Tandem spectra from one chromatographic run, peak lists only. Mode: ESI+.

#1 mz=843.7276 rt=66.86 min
ion 184.055: 100,
ion 185.082: 2,
ion 658.702: 3,
ion 702.888: 3,
ion 783.935: 7,
ion 784.852: 4,
ion 785.984: 5,
ion 808.057: 3,
ion 811.942: 4,
ion 825.050: 8,
ion 825.929: 65,
ion 827.008: 3

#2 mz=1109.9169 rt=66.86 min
ion 125.054: 7,
ion 332.330: 100,
ion 335.342: 16,
ion 360.362: 14,
ion 447.802: 8,
ion 471.330: 7,
ion 473.347: 49,
ion 474.347: 7,
ion 487.367: 11,
ion 499.364: 17,
ion 501.378: 20,
ion 502.381: 8,
ion 527.395: 55,
ion 605.545: 56,
ion 808.656: 8,
ion 1050.781: 6,
ion 1082.135: 6,
ion 1091.561: 7

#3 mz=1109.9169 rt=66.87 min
ion 292.275: 2,
ion 332.343: 9,
ion 360.380: 2,
ion 433.349: 7,
ion 456.436: 6,
ion 473.467: 13,
ion 501.447: 3,
ion 505.416: 55,
ion 527.437: 2,
ion 533.480: 8,
ion 561.618: 3,
ion 605.633: 22,
ion 746.656: 2,
ion 1037.959: 17,
ion 1061.079: 12,
ion 1078.007: 100,
ion 1078.928: 3,
ion 1092.119: 4

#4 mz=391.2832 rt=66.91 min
ion 71.061: 6,
ion 113.044: 26,
ion 148.967: 73,
ion 167.002: 17,
ion 261.118: 16,
ion 279.130: 100,
ion 373.419: 6

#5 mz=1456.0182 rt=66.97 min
ion 605.624: 40,
ion 699.615: 21,
ion 850.799: 21,
ion 851.751: 31,
ion 852.816: 60,
ion 853.715: 46,
ion 865.709: 22,
ion 867.666: 31,
ion 876.677: 26,
ion 877.715: 37,
ion 878.726: 45,
ion 879.708: 86,
ion 880.707: 58,
ion 881.701: 36,
ion 932.298: 28,
ion 1397.510: 30,
ion 1437.517: 38,
ion 1438.433: 100

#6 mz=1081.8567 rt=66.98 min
ion 94.899: 5,
ion 95.086: 7,
ion 111.939: 5,
ion 114.925: 4,
ion 184.073: 22,
ion 227.229: 5,
ion 234.995: 5,
ion 332.330: 15,
ion 415.088: 5,
ion 445.318: 38,
ion 456.324: 15,
ion 471.332: 7,
ion 473.349: 100,
ion 474.339: 6,
ion 501.379: 11,
ion 524.578: 7,
ion 817.642: 5,
ion 1020.355: 5

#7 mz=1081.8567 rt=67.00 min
ion 445.406: 24,
ion 456.492: 12,
ion 457.378: 13,
ion 473.538: 100,
ion 474.581: 11,
ion 501.531: 14,
ion 505.534: 24,
ion 605.616: 18,
ion 781.529: 28,
ion 1010.140: 16,
ion 1022.267: 38,
ion 1024.075: 16,
ion 1046.221: 11,
ion 1049.141: 11,
ion 1050.127: 71,
ion 1063.308: 43,
ion 1064.184: 96,
ion 1065.074: 16

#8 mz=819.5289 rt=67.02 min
ion 183.989: 31,
ion 185.113: 6,
ion 321.984: 14,
ion 444.907: 2,
ion 445.525: 51,
ion 462.763: 7,
ion 463.552: 100,
ion 634.703: 6,
ion 678.726: 3,
ion 758.953: 3,
ion 759.896: 5,
ion 760.698: 3,
ion 761.844: 2,
ion 763.826: 2,
ion 787.897: 2,
ion 800.833: 13,
ion 801.851: 31,
ion 802.615: 18

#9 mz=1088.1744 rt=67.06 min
ion 459.462: 10,
ion 461.443: 13,
ion 464.429: 10,
ion 487.543: 8,
ion 524.670: 100,
ion 525.466: 7,
ion 527.515: 17,
ion 538.632: 61,
ion 550.740: 52,
ion 564.694: 69,
ion 624.645: 9,
ion 627.672: 7,
ion 1027.919: 12,
ion 1028.917: 7,
ion 1030.178: 7,
ion 1056.050: 21,
ion 1070.125: 35,
ion 1071.113: 15

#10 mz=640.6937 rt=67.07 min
ion 370.425: 4,
ion 523.714: 2,
ion 582.605: 2,
ion 604.867: 11,
ion 605.797: 18,
ion 622.755: 100,
ion 623.703: 10

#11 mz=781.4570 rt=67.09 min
ion 184.192: 5,
ion 340.064: 16,
ion 389.479: 47,
ion 390.419: 4,
ion 392.370: 11,
ion 393.371: 4,
ion 406.478: 3,
ion 407.489: 100,
ion 640.751: 8,
ion 656.807: 5,
ion 721.566: 10,
ion 722.650: 5,
ion 723.773: 3,
ion 725.770: 8,
ion 746.785: 5,
ion 762.990: 15,
ion 763.888: 25,
ion 764.628: 36

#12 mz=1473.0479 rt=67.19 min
ion 575.719: 21,
ion 601.706: 20,
ion 624.691: 28,
ion 847.699: 25,
ion 871.719: 98,
ion 872.649: 100,
ion 873.720: 66,
ion 874.618: 33,
ion 879.667: 59,
ion 880.753: 23,
ion 897.580: 44,
ion 898.495: 27,
ion 899.236: 24,
ion 900.706: 40,
ion 942.132: 25,
ion 1159.316: 29,
ion 1366.342: 23,
ion 1455.489: 32

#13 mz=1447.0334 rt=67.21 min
ion 576.811: 15,
ion 600.688: 16,
ion 823.909: 16,
ion 841.960: 18,
ion 853.763: 24,
ion 868.714: 16,
ion 871.680: 28,
ion 872.577: 41,
ion 873.634: 34,
ion 874.671: 15,
ion 1201.418: 15,
ion 1341.739: 16,
ion 1387.477: 25,
ion 1400.840: 17,
ion 1411.382: 16,
ion 1417.901: 17,
ion 1428.349: 18,
ion 1429.375: 100

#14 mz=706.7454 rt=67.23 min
ion 184.069: 41,
ion 565.821: 6,
ion 579.205: 4,
ion 580.454: 9,
ion 590.745: 5,
ion 646.779: 9,
ion 647.807: 3,
ion 648.798: 16,
ion 649.809: 3,
ion 650.772: 7,
ion 670.807: 8,
ion 671.828: 5,
ion 672.939: 4,
ion 673.941: 3,
ion 674.813: 5,
ion 687.983: 11,
ion 688.861: 100,
ion 689.801: 44

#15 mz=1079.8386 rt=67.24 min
ion 473.418: 25,
ion 491.442: 15,
ion 505.457: 19,
ion 519.489: 13,
ion 525.650: 20,
ion 526.763: 27,
ion 527.672: 12,
ion 552.857: 13,
ion 553.727: 24,
ion 554.793: 33,
ion 555.844: 13,
ion 667.573: 15,
ion 779.639: 26,
ion 891.559: 12,
ion 1008.060: 19,
ion 1048.022: 100,
ion 1061.163: 17,
ion 1062.193: 40

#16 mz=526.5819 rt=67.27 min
ion 507.821: 26,
ion 508.818: 2,
ion 526.576: 100

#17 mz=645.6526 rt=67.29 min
ion 393.455: 8,
ion 407.453: 8,
ion 421.490: 9,
ion 449.519: 9,
ion 463.520: 11,
ion 491.561: 11,
ion 505.544: 11,
ion 519.621: 9,
ion 533.663: 8,
ion 543.655: 7,
ion 547.616: 8,
ion 561.698: 11,
ion 575.705: 8,
ion 587.726: 8,
ion 589.704: 6,
ion 609.781: 11,
ion 626.991: 7,
ion 627.799: 100

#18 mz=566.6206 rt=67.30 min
ion 139.083: 2,
ion 267.269: 9,
ion 281.304: 10,
ion 282.328: 14,
ion 298.328: 6,
ion 299.321: 4,
ion 300.332: 24,
ion 309.363: 12,
ion 310.343: 7,
ion 327.379: 4,
ion 547.821: 7,
ion 548.870: 24,
ion 549.677: 100

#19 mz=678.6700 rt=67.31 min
ion 323.328: 2,
ion 324.399: 2,
ion 368.411: 6,
ion 548.664: 16,
ion 621.725: 3,
ion 623.599: 4,
ion 643.763: 3,
ion 644.866: 9,
ion 660.908: 17,
ion 661.853: 53,
ion 662.845: 100

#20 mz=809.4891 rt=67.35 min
ion 184.106: 2,
ion 340.074: 14,
ion 417.486: 47,
ion 435.453: 100,
ion 436.101: 4,
ion 749.644: 3,
ion 750.736: 8,
ion 791.052: 3,
ion 792.363: 33

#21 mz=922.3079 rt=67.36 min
ion 149.044: 44,
ion 167.055: 10,
ion 184.073: 100,
ion 185.076: 9,
ion 221.084: 64,
ion 222.084: 14,
ion 223.080: 10,
ion 225.042: 60,
ion 226.042: 14,
ion 227.038: 11,
ion 239.094: 41,
ion 240.095: 8,
ion 241.090: 8,
ion 281.050: 15,
ion 295.102: 16,
ion 299.061: 27,
ion 300.061: 10,
ion 524.575: 13

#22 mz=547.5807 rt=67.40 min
ion 123.142: 6,
ion 137.155: 6,
ion 151.075: 14,
ion 165.153: 5,
ion 179.210: 7,
ion 193.211: 11,
ion 281.326: 4,
ion 295.362: 5,
ion 306.368: 14,
ion 309.363: 7,
ion 323.387: 7,
ion 361.367: 5,
ion 379.437: 12,
ion 435.497: 11,
ion 475.490: 6,
ion 515.510: 9,
ion 529.615: 100,
ion 530.683: 34

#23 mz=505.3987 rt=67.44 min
ion 125.083: 4,
ion 191.216: 7,
ion 193.214: 4,
ion 209.182: 9,
ion 227.162: 19,
ion 235.246: 5,
ion 237.213: 4,
ion 253.173: 5,
ion 255.212: 10,
ion 263.232: 14,
ion 267.305: 4,
ion 281.245: 11,
ion 283.107: 5,
ion 433.461: 4,
ion 473.458: 7,
ion 486.558: 22,
ion 487.558: 100,
ion 488.567: 7

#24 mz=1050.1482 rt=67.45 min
ion 268.299: 2,
ion 296.331: 2,
ion 524.575: 48,
ion 525.579: 100,
ion 526.582: 49

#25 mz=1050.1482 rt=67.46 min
ion 524.775: 55,
ion 525.715: 100,
ion 526.699: 49,
ion 628.689: 3

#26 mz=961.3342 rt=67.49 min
ion 653.576: 3,
ion 677.626: 3,
ion 811.842: 2,
ion 819.962: 3,
ion 888.035: 4,
ion 900.994: 5,
ion 901.947: 12,
ion 902.972: 5,
ion 903.931: 3,
ion 922.978: 3,
ion 923.963: 3,
ion 925.122: 7,
ion 925.957: 34,
ion 926.944: 21,
ion 943.075: 26,
ion 943.995: 100,
ion 944.924: 53,
ion 945.656: 3

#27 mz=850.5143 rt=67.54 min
ion 184.022: 67,
ion 565.691: 8,
ion 576.705: 13,
ion 625.809: 10,
ion 667.564: 8,
ion 709.784: 21,
ion 763.670: 15,
ion 790.053: 10,
ion 790.759: 20,
ion 791.754: 62,
ion 792.820: 16,
ion 793.763: 10,
ion 794.734: 33,
ion 807.770: 12,
ion 816.016: 11,
ion 832.139: 47,
ion 832.942: 100,
ion 833.837: 23

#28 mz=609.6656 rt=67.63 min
ion 221.089: 4,
ion 281.064: 6,
ion 355.094: 100,
ion 356.076: 4,
ion 371.134: 6,
ion 553.615: 5,
ion 563.721: 7,
ion 577.223: 5,
ion 590.771: 32,
ion 591.742: 44,
ion 592.938: 14

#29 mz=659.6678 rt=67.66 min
ion 295.276: 7,
ion 323.399: 7,
ion 337.407: 7,
ion 351.406: 7,
ion 379.391: 7,
ion 393.423: 8,
ion 407.439: 8,
ion 421.511: 7,
ion 435.475: 8,
ion 449.467: 9,
ion 463.494: 8,
ion 491.557: 7,
ion 601.679: 9,
ion 603.686: 7,
ion 613.762: 7,
ion 623.760: 11,
ion 641.000: 9,
ion 641.783: 100

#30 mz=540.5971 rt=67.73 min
ion 226.252: 1,
ion 232.169: 9,
ion 254.284: 2,
ion 255.287: 2,
ion 282.315: 15,
ion 283.318: 18,
ion 284.321: 3,
ion 286.310: 2,
ion 287.313: 2,
ion 296.331: 13,
ion 297.334: 18,
ion 298.337: 3,
ion 300.326: 2,
ion 301.329: 2,
ion 325.365: 2,
ion 521.584: 18,
ion 522.587: 6,
ion 540.597: 100

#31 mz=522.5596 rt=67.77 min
ion 521.826: 15,
ion 522.682: 100

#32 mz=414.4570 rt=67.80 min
ion 119.152: 3,
ion 152.065: 3,
ion 189.146: 3,
ion 212.269: 4,
ion 227.290: 3,
ion 256.217: 3,
ion 325.392: 16,
ion 354.138: 10,
ion 359.370: 100,
ion 372.375: 9,
ion 394.244: 3,
ion 396.415: 27,
ion 397.408: 10

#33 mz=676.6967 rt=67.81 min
ion 340.380: 3,
ion 352.421: 4,
ion 392.459: 2,
ion 603.760: 7,
ion 604.783: 13,
ion 616.874: 5,
ion 618.728: 5,
ion 620.613: 9,
ion 630.887: 3,
ion 640.795: 9,
ion 641.817: 15,
ion 643.867: 11,
ion 644.835: 26,
ion 646.952: 4,
ion 648.836: 7,
ion 657.867: 5,
ion 658.863: 100,
ion 659.817: 89

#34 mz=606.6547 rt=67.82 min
ion 265.279: 10,
ion 284.296: 15,
ion 338.319: 8,
ion 350.423: 22,
ion 548.710: 33,
ion 556.744: 16,
ion 564.759: 8,
ion 574.815: 10,
ion 578.753: 17,
ion 587.799: 16,
ion 588.740: 100,
ion 589.710: 23

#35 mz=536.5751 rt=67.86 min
ion 535.601: 25,
ion 536.179: 1,
ion 536.215: 1,
ion 536.253: 1,
ion 536.291: 1,
ion 536.328: 1,
ion 536.366: 1,
ion 536.403: 1,
ion 536.441: 1,
ion 536.574: 100,
ion 536.704: 1,
ion 536.742: 1,
ion 536.779: 1,
ion 536.817: 1,
ion 536.854: 1,
ion 536.891: 1

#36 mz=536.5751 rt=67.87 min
ion 281.089: 19,
ion 503.207: 34,
ion 519.185: 100

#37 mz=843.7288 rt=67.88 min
ion 184.026: 100,
ion 184.921: 5,
ion 522.652: 2,
ion 523.585: 5,
ion 524.577: 7,
ion 587.591: 3,
ion 658.886: 3,
ion 702.867: 3,
ion 769.971: 3,
ion 783.843: 9,
ion 784.786: 3,
ion 785.875: 5,
ion 798.011: 4,
ion 807.972: 10,
ion 812.009: 5,
ion 825.157: 10,
ion 825.978: 98,
ion 827.006: 7

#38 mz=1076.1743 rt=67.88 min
ion 268.299: 3,
ion 296.330: 7,
ion 297.333: 3,
ion 524.574: 100,
ion 525.578: 82,
ion 538.590: 22,
ion 539.593: 20,
ion 552.606: 99,
ion 553.609: 89

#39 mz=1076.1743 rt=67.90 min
ion 524.677: 90,
ion 525.634: 4,
ion 538.716: 20,
ion 552.015: 5,
ion 552.704: 100,
ion 553.718: 2

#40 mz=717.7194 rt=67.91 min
ion 265.324: 4,
ion 347.285: 4,
ion 369.287: 3,
ion 378.378: 4,
ion 379.360: 4,
ion 576.654: 7,
ion 643.819: 7,
ion 657.730: 8,
ion 658.774: 4,
ion 659.750: 7,
ion 660.727: 5,
ion 661.744: 56,
ion 671.821: 12,
ion 681.873: 8,
ion 685.866: 14,
ion 698.832: 21,
ion 699.804: 100,
ion 700.778: 8

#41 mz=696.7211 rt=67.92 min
ion 352.427: 19,
ion 368.422: 7,
ion 408.490: 9,
ion 410.485: 6,
ion 440.488: 79,
ion 454.510: 20,
ion 468.496: 7,
ion 550.661: 7,
ion 551.686: 10,
ion 564.704: 19,
ion 565.745: 31,
ion 631.773: 6,
ion 636.751: 7,
ion 661.786: 8,
ion 662.957: 7,
ion 677.845: 17,
ion 678.805: 100,
ion 679.654: 22

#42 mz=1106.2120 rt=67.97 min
ion 296.330: 24,
ion 297.333: 16,
ion 300.324: 2,
ion 302.882: 2,
ion 429.317: 2,
ion 534.584: 2,
ion 535.597: 6,
ion 536.600: 4,
ion 552.606: 51,
ion 553.608: 100,
ion 554.612: 53,
ion 1012.954: 2

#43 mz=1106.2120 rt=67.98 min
ion 552.998: 66,
ion 553.794: 100,
ion 554.777: 54

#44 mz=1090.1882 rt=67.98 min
ion 282.315: 2,
ion 296.330: 6,
ion 297.334: 2,
ion 538.590: 97,
ion 539.593: 75,
ion 552.606: 100,
ion 553.609: 78

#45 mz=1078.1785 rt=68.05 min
ion 268.299: 3,
ion 296.330: 7,
ion 297.334: 5,
ion 473.349: 2,
ion 524.575: 50,
ion 525.578: 97,
ion 526.582: 46,
ion 552.606: 47,
ion 553.609: 100,
ion 554.613: 55

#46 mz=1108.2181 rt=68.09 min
ion 296.330: 2,
ion 297.333: 3,
ion 552.606: 17,
ion 553.609: 65,
ion 554.612: 100,
ion 555.615: 64,
ion 556.618: 16

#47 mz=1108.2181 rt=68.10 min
ion 552.812: 18,
ion 553.847: 71,
ion 554.771: 100,
ion 555.713: 66,
ion 556.735: 19

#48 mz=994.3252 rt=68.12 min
ion 106.891: 7,
ion 122.910: 7,
ion 149.044: 65,
ion 167.054: 20,
ion 221.083: 98,
ion 222.084: 17,
ion 225.042: 100,
ion 226.042: 20,
ion 239.094: 55,
ion 240.095: 15,
ion 281.051: 27,
ion 295.102: 14,
ion 296.106: 9,
ion 299.060: 43,
ion 300.061: 17,
ion 355.066: 8,
ion 426.467: 7,
ion 751.725: 7

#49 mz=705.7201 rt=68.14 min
ion 184.038: 12,
ion 398.390: 6,
ion 453.229: 3,
ion 574.760: 21,
ion 579.402: 15,
ion 580.500: 4,
ion 617.735: 3,
ion 633.816: 4,
ion 645.810: 9,
ion 647.717: 4,
ion 663.802: 4,
ion 669.810: 12,
ion 670.775: 4,
ion 673.869: 7,
ion 677.844: 4,
ion 686.870: 28,
ion 687.825: 100,
ion 688.727: 16

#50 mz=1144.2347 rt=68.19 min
ion 487.373: 4,
ion 535.501: 6,
ion 539.563: 10,
ion 541.587: 8,
ion 552.743: 38,
ion 561.494: 6,
ion 592.746: 100,
ion 759.979: 5,
ion 782.804: 4,
ion 876.007: 5,
ion 891.697: 8,
ion 892.638: 10,
ion 1070.066: 7,
ion 1072.001: 9,
ion 1084.193: 14,
ion 1086.189: 5,
ion 1112.056: 42,
ion 1126.172: 36

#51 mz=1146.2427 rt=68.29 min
ion 300.347: 2,
ion 552.687: 46,
ion 553.703: 4,
ion 592.830: 2,
ion 593.871: 5,
ion 594.758: 100,
ion 608.837: 4,
ion 759.809: 2,
ion 1114.144: 5,
ion 1128.115: 6

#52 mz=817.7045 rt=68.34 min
ion 183.985: 100,
ion 184.948: 20,
ion 521.596: 7,
ion 522.597: 15,
ion 544.549: 8,
ion 545.520: 13,
ion 546.550: 21,
ion 548.611: 11,
ion 549.623: 11,
ion 550.592: 27,
ion 572.573: 12,
ion 574.618: 6,
ion 576.656: 6,
ion 676.842: 6,
ion 782.814: 11,
ion 799.089: 8,
ion 799.909: 55,
ion 800.815: 80

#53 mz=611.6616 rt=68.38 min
ion 149.044: 13,
ion 191.179: 10,
ion 221.084: 18,
ion 222.084: 10,
ion 239.094: 14,
ion 240.095: 8,
ion 281.050: 9,
ion 285.009: 14,
ion 286.009: 11,
ion 299.061: 14,
ion 300.061: 11,
ion 301.329: 13,
ion 302.332: 7,
ion 355.069: 67,
ion 356.069: 100,
ion 358.394: 7,
ion 401.985: 7,
ion 416.036: 9

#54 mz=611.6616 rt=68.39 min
ion 191.211: 5,
ion 281.089: 7,
ion 282.056: 3,
ion 355.099: 88,
ion 356.106: 100,
ion 357.114: 50,
ion 358.399: 3,
ion 371.175: 6,
ion 372.268: 12,
ion 373.437: 12,
ion 547.688: 9,
ion 551.613: 4,
ion 555.568: 5,
ion 578.287: 8,
ion 579.371: 4,
ion 592.788: 11,
ion 593.702: 24,
ion 594.555: 14

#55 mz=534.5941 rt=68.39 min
ion 534.406: 1,
ion 534.435: 1,
ion 534.597: 100,
ion 534.736: 1,
ion 534.795: 1

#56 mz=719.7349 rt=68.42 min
ion 184.142: 6,
ion 577.721: 6,
ion 578.645: 57,
ion 645.870: 5,
ion 658.913: 4,
ion 659.802: 10,
ion 660.898: 6,
ion 661.813: 6,
ion 662.850: 10,
ion 663.785: 14,
ion 673.841: 6,
ion 683.855: 17,
ion 684.829: 5,
ion 686.971: 6,
ion 687.965: 8,
ion 700.938: 30,
ion 701.849: 100,
ion 702.894: 25

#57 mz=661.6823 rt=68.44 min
ion 264.262: 2,
ion 549.710: 3,
ion 577.792: 3,
ion 585.744: 2,
ion 587.778: 3,
ion 601.607: 5,
ion 603.745: 10,
ion 605.712: 4,
ion 611.760: 3,
ion 615.773: 3,
ion 619.762: 6,
ion 625.776: 19,
ion 629.748: 7,
ion 642.865: 11,
ion 643.804: 100,
ion 644.793: 3

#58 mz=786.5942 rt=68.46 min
ion 184.027: 100,
ion 448.520: 3,
ion 504.518: 2,
ion 601.729: 5,
ion 645.791: 5,
ion 725.860: 8,
ion 726.813: 13,
ion 727.829: 8,
ion 728.869: 5,
ion 740.919: 3,
ion 743.745: 3,
ion 749.908: 2,
ion 750.862: 4,
ion 753.935: 3,
ion 754.858: 6,
ion 767.907: 37,
ion 768.892: 52,
ion 769.922: 5

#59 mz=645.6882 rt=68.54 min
ion 165.163: 4,
ion 309.366: 4,
ion 324.375: 6,
ion 351.401: 4,
ion 393.460: 7,
ion 519.731: 5,
ion 547.610: 5,
ion 561.654: 9,
ion 571.731: 5,
ion 585.667: 5,
ion 587.571: 16,
ion 589.700: 5,
ion 603.730: 8,
ion 609.725: 8,
ion 613.824: 10,
ion 626.804: 6,
ion 627.732: 100,
ion 628.690: 10

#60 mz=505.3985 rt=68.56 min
ion 109.099: 4,
ion 137.038: 3,
ion 151.126: 5,
ion 165.213: 3,
ion 193.248: 3,
ion 266.336: 7,
ion 267.324: 11,
ion 281.251: 4,
ion 283.140: 5,
ion 361.416: 5,
ion 365.437: 3,
ion 403.449: 6,
ion 417.337: 5,
ion 445.453: 5,
ion 447.494: 3,
ion 460.486: 3,
ion 473.447: 4,
ion 487.565: 100

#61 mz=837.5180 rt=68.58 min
ion 340.003: 11,
ion 445.500: 53,
ion 463.513: 100,
ion 652.748: 2,
ion 654.862: 2,
ion 777.825: 4,
ion 778.728: 50,
ion 779.606: 2,
ion 780.786: 4,
ion 781.878: 6,
ion 819.003: 5,
ion 820.338: 24

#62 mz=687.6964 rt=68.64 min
ion 393.461: 8,
ion 421.509: 8,
ion 449.543: 8,
ion 463.546: 10,
ion 477.550: 9,
ion 491.582: 8,
ion 505.568: 10,
ion 533.616: 8,
ion 547.621: 10,
ion 554.761: 14,
ion 555.752: 27,
ion 556.765: 11,
ion 561.689: 10,
ion 589.736: 8,
ion 603.720: 9,
ion 651.821: 11,
ion 668.991: 7,
ion 669.839: 100

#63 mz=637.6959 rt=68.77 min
ion 259.263: 21,
ion 300.324: 7,
ion 366.337: 5,
ion 367.383: 7,
ion 544.722: 5,
ion 562.642: 6,
ion 573.800: 4,
ion 577.617: 6,
ion 579.540: 6,
ion 581.325: 32,
ion 582.464: 5,
ion 590.854: 5,
ion 591.738: 100,
ion 602.007: 5,
ion 602.749: 11,
ion 618.781: 10,
ion 619.724: 80,
ion 620.702: 78

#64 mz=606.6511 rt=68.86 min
ion 284.349: 100,
ion 284.956: 8,
ion 341.027: 9,
ion 587.760: 2,
ion 588.758: 18,
ion 589.744: 7

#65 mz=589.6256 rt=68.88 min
ion 151.078: 10,
ion 193.220: 9,
ion 309.326: 9,
ion 337.365: 9,
ion 348.387: 9,
ion 365.366: 11,
ion 379.454: 9,
ion 393.439: 11,
ion 407.474: 10,
ion 421.489: 14,
ion 449.532: 13,
ion 463.556: 16,
ion 477.542: 12,
ion 491.585: 11,
ion 505.673: 13,
ion 519.633: 13,
ion 533.612: 10,
ion 571.694: 100

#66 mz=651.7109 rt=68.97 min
ion 296.304: 11,
ion 311.310: 6,
ion 323.382: 15,
ion 324.348: 10,
ion 352.412: 6,
ion 367.345: 5,
ion 383.393: 6,
ion 521.752: 11,
ion 591.743: 11,
ion 593.582: 12,
ion 595.743: 11,
ion 605.762: 7,
ion 616.774: 9,
ion 619.874: 5,
ion 623.895: 5,
ion 633.182: 30,
ion 633.798: 100,
ion 634.744: 35

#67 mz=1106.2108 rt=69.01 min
ion 296.330: 4,
ion 297.334: 3,
ion 552.605: 50,
ion 553.609: 100,
ion 554.612: 47

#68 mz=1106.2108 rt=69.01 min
ion 552.874: 53,
ion 553.768: 100,
ion 554.700: 51

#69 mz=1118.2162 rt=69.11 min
ion 254.283: 4,
ion 296.330: 20,
ion 300.326: 3,
ion 352.392: 4,
ion 534.596: 6,
ion 548.611: 5,
ion 552.606: 100,
ion 566.621: 99

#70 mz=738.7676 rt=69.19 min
ion 378.267: 25,
ion 439.510: 13,
ion 597.459: 9,
ion 606.730: 9,
ion 607.723: 34,
ion 640.833: 10,
ion 650.841: 11,
ion 655.853: 9,
ion 673.873: 16,
ion 678.456: 10,
ion 680.652: 17,
ion 682.815: 15,
ion 685.814: 16,
ion 694.927: 8,
ion 703.774: 28,
ion 720.199: 22,
ion 720.826: 100,
ion 721.828: 23

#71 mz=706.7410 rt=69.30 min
ion 184.038: 5,
ion 632.888: 4,
ion 653.802: 11,
ion 671.787: 100,
ion 672.629: 3,
ion 687.984: 6,
ion 688.908: 21,
ion 689.820: 31

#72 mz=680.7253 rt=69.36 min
ion 173.093: 7,
ion 201.092: 24,
ion 323.347: 12,
ion 357.438: 15,
ion 605.773: 6,
ion 622.776: 8,
ion 624.855: 10,
ion 627.823: 7,
ion 645.811: 18,
ion 661.873: 49,
ion 662.868: 80,
ion 663.811: 100

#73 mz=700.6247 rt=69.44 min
ion 553.697: 5,
ion 554.789: 11,
ion 555.695: 5,
ion 567.745: 8,
ion 568.728: 23,
ion 569.729: 14,
ion 571.731: 3,
ion 572.750: 7,
ion 640.747: 5,
ion 641.729: 5,
ion 642.775: 8,
ion 643.797: 5,
ion 665.809: 4,
ion 670.838: 3,
ion 671.721: 4,
ion 681.872: 26,
ion 682.939: 65,
ion 683.706: 100

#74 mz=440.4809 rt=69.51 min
ion 282.349: 11,
ion 300.354: 100,
ion 301.173: 3,
ion 314.369: 2,
ion 328.374: 91,
ion 352.429: 5,
ion 356.408: 97,
ion 357.024: 5,
ion 370.457: 4,
ion 384.445: 16,
ion 422.430: 3

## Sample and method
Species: Homo sapiens
Instrument: LTQ Orbitrap Velos
Run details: time: 24 h; method: lipidomics LC-MS/MS, HSST3 column, positive mode; material: primary lung fibroblasts; treatment: icMERS-CoV infection
Study: Primary human fibroblasts Lipidome response to an icMERS coronavirus (GNPS)
Repository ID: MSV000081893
